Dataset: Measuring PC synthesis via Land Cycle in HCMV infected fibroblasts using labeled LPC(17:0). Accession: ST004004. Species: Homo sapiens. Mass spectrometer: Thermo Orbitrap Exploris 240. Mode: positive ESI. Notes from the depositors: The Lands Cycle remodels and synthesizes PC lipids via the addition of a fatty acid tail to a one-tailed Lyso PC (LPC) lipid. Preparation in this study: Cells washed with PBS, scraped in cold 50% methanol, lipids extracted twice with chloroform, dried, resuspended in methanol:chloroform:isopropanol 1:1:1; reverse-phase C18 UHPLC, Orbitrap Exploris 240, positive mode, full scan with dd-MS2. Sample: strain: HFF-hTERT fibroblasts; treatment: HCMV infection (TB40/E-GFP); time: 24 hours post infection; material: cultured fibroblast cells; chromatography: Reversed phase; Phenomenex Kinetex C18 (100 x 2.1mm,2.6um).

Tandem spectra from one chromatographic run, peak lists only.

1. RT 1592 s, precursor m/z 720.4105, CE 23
77.905:18 121.135:19 121.978:21 131.894:20 176.963:17 202.078:100 329.739:21 467.148:22 587.530:21

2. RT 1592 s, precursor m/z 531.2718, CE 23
73.008:5 86.064:6 114.142:6 148.023:5 152.089:6 202.077:30 203.084:7 531.272:100

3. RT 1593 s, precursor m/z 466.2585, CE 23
111.859:21 157.997:23 202.078:100 203.081:21 231.778:19 263.078:20 302.095:25

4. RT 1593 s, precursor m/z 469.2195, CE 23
202.078:30 301.750:8 343.732:7 360.139:7 469.220:100

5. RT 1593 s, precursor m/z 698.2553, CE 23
78.059:19 80.948:25 83.057:19 202.078:100 221.084:39 222.903:19 225.043:21 239.096:58 295.104:57 369.122:56 373.963:18 440.084:20 455.177:18 551.523:21

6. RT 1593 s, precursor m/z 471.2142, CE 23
82.991:4 104.897:3 108.988:4 131.017:4 184.144:4 198.175:4 202.078:17 211.901:4 274.324:4 471.214:100

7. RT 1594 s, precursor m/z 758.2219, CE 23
149.045:12 167.056:9 184.074:4 202.078:11 221.085:15 225.043:9 239.095:20 281.051:37 295.104:9 299.062:100 341.020:11 355.070:52 359.029:40 415.037:39 429.089:64 503.107:59 549.731:4 758.221:10

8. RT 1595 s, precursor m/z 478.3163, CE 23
62.955:18 106.038:19 109.963:20 116.121:20 202.077:100 280.996:20

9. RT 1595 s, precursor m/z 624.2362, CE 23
88.978:21 100.014:20 101.062:14 102.086:15 104.085:18 202.078:100 221.084:16 258.765:16 295.104:54 304.919:16 329.312:15 351.155:18

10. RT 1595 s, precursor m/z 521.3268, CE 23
88.978:25 99.036:17 105.070:23 108.842:17 122.965:17 168.133:19 194.830:20 202.078:100 272.697:21 281.177:17 302.356:21 385.177:21 447.728:22 519.111:18

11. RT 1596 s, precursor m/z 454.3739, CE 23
89.060:24 92.947:24 180.132:21 202.078:100 208.209:27 389.963:21

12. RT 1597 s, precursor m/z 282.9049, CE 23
92.963:18 191.872:19 202.077:100 203.081:23

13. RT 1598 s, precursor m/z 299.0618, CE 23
70.946:21 79.000:17 202.078:88 225.128:100 299.062:77

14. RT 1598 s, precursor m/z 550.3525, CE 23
99.139:27 130.983:27 135.041:26 143.186:29 202.078:100 261.322:29 406.211:34 449.428:30 451.885:28

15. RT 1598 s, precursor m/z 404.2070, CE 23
67.998:22 202.078:100 239.135:24 267.090:21

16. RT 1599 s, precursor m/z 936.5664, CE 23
133.086:45 202.079:100 373.218:36 544.754:26 803.905:27

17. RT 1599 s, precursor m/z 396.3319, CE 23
116.107:25 179.997:27 202.078:100 241.782:21 383.149:24

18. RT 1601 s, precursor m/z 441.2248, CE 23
65.939:1 165.092:1 202.078:6 334.136:2 441.225:100

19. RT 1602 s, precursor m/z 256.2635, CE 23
256.263:100

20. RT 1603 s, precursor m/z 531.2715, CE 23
110.959:4 202.078:16 446.485:4 513.551:4 531.272:100

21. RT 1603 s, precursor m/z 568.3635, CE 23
202.078:100 300.276:27 317.848:29 424.132:26

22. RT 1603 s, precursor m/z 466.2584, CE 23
70.885:14 202.078:100 203.082:17 224.183:16

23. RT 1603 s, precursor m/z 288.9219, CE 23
61.931:18 66.022:20 90.977:100 184.799:20 189.226:18 202.078:68 220.935:97 256.265:23 271.224:17

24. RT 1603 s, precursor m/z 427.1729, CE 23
61.888:5 172.841:5 202.078:35 255.215:5 307.789:5 427.173:100

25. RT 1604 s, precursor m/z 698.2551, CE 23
86.072:22 93.976:21 202.078:72 221.085:36 224.044:18 225.043:21 239.095:77 295.104:100 299.063:26 368.875:16 369.122:55 398.204:18 471.885:20 508.194:18 666.329:23 674.370:20

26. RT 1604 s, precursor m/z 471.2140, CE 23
89.065:4 202.078:21 341.243:4 410.136:4 471.214:100

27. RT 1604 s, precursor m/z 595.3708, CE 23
146.114:17 202.077:100 275.746:21 280.706:18 312.995:16

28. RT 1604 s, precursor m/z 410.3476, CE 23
69.987:24 202.078:100 224.223:20 346.333:22

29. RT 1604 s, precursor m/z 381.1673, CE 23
93.992:2 159.861:2 186.775:2 194.251:2 202.078:11 203.084:2 381.168:100

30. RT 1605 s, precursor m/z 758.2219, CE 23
149.045:15 167.056:5 184.073:9 202.078:24 221.084:17 225.043:10 239.095:16 281.051:32 295.104:6 299.062:100 341.019:12 355.070:44 359.029:38 361.063:4 415.037:47 415.070:6 429.089:68 503.108:63

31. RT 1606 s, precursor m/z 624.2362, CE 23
74.019:21 202.078:100 203.081:23 226.259:20 295.104:54 348.666:19 450.907:26 484.029:30 497.399:23

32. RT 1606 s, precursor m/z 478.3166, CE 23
68.016:17 127.999:18 158.042:20 202.078:100 203.082:25 298.929:18 325.336:17 330.364:18

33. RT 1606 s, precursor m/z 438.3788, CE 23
75.970:16 89.060:20 183.164:16 202.077:100 239.149:35 283.159:20

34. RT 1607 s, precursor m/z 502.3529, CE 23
117.924:18 163.107:16 202.078:100 249.731:19 281.051:23 299.062:47 299.207:17 359.029:30 415.036:42

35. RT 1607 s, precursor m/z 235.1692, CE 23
202.078:3 235.169:100

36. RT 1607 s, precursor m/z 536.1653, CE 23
149.046:25 161.878:18 167.055:20 202.078:90 227.013:20 281.051:30 299.061:100 338.781:24 415.037:75 458.702:17 503.109:79

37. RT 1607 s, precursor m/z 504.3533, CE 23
87.885:16 91.109:17 164.924:18 173.865:18 202.078:100 273.015:18 299.062:22 300.062:21 416.037:27

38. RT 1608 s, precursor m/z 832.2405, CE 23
143.838:5 202.078:13 210.869:5 221.085:13 226.017:6 239.096:18 281.052:12 299.062:18 341.020:7 355.070:100 359.029:9 415.038:10 429.089:15 437.084:5 474.579:5 503.108:8 745.469:5

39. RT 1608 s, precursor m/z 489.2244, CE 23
72.047:2 88.080:2 202.078:13 290.770:2 434.942:2 458.886:2 489.225:100

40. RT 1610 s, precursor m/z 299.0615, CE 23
64.958:15 83.914:15 199.095:20 202.078:100 225.128:64 229.089:14 245.721:17 268.895:16 281.051:18 299.063:57

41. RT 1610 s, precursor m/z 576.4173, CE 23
93.992:18 102.128:97 142.121:19 202.078:100 217.187:19 276.874:19 284.192:20 332.240:18 355.070:22

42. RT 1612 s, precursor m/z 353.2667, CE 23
70.883:4 97.897:3 147.851:4 157.087:4 202.078:20 345.664:4 353.266:100

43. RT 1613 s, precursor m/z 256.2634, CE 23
256.263:100

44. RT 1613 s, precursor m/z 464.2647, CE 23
55.025:19 116.148:23 163.882:19 202.077:100 325.975:19

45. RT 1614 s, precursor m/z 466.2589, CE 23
82.883:28 91.058:31 126.959:31 202.078:100 279.225:36 341.853:32

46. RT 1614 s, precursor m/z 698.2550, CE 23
115.924:19 128.151:19 147.101:19 202.078:100 221.085:35 225.043:35 239.095:76 249.015:18 295.104:80 299.060:21 369.123:57 627.345:18

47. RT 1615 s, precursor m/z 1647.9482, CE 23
172.635:26 186.842:20 195.319:22 202.078:100 347.151:23 463.518:23 485.666:26 598.072:22 797.022:22 1006.131:23 1347.322:28

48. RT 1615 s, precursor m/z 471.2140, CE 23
89.060:6 154.838:5 167.042:5 202.078:33 208.872:6 303.782:6 471.214:100

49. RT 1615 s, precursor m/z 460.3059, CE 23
58.069:16 67.958:20 69.093:20 202.078:100

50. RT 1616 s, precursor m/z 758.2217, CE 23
80.948:4 149.045:9 167.056:11 184.074:9 202.078:8 221.084:16 225.043:11 239.095:22 281.051:34 295.104:5 299.062:100 341.018:12 355.070:34 359.029:34 415.037:34 429.089:56 503.108:60 758.223:11

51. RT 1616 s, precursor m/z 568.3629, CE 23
69.067:19 154.202:22 202.078:100 258.942:22

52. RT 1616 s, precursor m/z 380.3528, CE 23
88.978:5 90.965:5 104.973:5 149.127:5 157.968:5 196.978:5 197.129:5 198.022:5 202.078:31 217.240:6 380.352:100

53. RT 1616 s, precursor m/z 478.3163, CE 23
60.976:18 75.963:27 81.950:22 91.057:20 202.077:100 214.790:21 402.849:20

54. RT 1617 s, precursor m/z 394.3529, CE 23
75.956:15 128.011:17 202.077:100 203.081:18 209.118:18 270.921:16 307.992:19 369.413:17 372.194:16 394.351:24

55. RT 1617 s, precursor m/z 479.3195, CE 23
60.624:23 63.271:26 64.176:25 97.600:23 98.319:31 136.937:26 165.536:33 189.654:25 202.078:100 293.646:28

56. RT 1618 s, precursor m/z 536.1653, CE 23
87.018:14 107.111:13 185.962:17 202.078:69 207.941:15 281.051:34 299.061:100 344.651:15 415.038:44 431.720:15 450.050:16 472.676:17 503.108:35 503.222:15

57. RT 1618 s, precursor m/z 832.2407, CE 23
121.861:5 202.078:24 221.085:8 239.095:13 269.716:5 281.050:10 295.104:5 299.062:20 314.761:7 355.070:100 359.029:6 373.078:8 415.037:12 429.090:14 489.055:9 503.106:10 536.772:7 589.949:6

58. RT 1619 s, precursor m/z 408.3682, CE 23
64.078:21 90.064:18 129.152:18 187.060:18 202.078:100 203.086:25 224.947:20 240.301:17 256.086:18 268.188:17 287.953:18 294.833:18 345.019:20 360.775:21

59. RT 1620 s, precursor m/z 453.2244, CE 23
51.932:7 54.008:8 103.887:9 125.976:7 202.078:34 210.075:6 214.003:8 239.150:9 453.225:100

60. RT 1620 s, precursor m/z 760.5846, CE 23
184.073:100 202.078:28 221.085:17 239.096:23 281.051:31 299.062:68 300.061:30 301.059:41 355.072:20 357.069:20 361.027:25 415.038:28 417.034:31 429.089:26 430.090:18 431.086:40 505.106:44 760.586:27

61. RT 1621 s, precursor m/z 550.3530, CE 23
103.113:20 202.078:100 222.162:24 222.237:23 383.115:23

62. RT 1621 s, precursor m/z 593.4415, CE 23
133.086:55 154.184:25 194.251:23 202.078:100 203.899:25 244.774:23 447.876:29

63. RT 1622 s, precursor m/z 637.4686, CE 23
199.126:21 202.078:100 204.907:21 221.139:35 606.082:21

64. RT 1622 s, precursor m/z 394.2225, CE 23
51.057:20 202.078:100 203.082:25 236.177:21 239.141:21 302.172:24

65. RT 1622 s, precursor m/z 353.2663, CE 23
175.037:1 190.808:1 202.077:8 286.213:2 346.847:2 353.266:100

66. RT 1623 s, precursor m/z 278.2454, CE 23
77.019:3 84.970:4 149.024:3 196.246:3 202.078:15 278.245:100

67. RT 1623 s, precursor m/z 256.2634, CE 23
256.263:100

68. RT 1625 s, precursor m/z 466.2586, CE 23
64.704:18 68.097:18 98.722:19 135.388:21 178.573:19 202.078:100 205.383:21 260.412:20 276.497:19

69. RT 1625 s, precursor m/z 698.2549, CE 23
80.948:23 202.078:100 221.084:25 235.068:22 239.095:59 295.104:61 330.979:20 369.122:84 560.343:24

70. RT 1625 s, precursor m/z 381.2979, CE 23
146.033:4 202.078:21 327.764:4 381.298:100

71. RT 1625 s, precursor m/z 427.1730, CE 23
85.904:4 202.078:16 226.828:5 371.221:6 427.173:100

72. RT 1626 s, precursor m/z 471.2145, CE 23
71.023:5 189.935:5 202.078:34 237.134:5 251.130:5 257.004:5 341.803:5 356.706:5 471.214:100

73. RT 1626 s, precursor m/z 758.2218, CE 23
149.045:11 167.055:9 184.074:9 202.078:10 221.084:13 225.044:10 239.095:19 281.051:29 295.104:8 299.062:100 341.019:9 355.070:42 359.029:32 415.037:44 429.089:59 430.089:4 503.107:52 504.109:4

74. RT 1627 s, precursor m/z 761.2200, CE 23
184.073:100 202.077:30 221.084:8 281.053:8 282.051:8 296.160:8 299.062:24 300.063:25 356.070:13 358.069:12 359.029:9 369.217:7 417.037:9 418.036:9 430.089:12 432.089:17 505.107:9 506.107:22
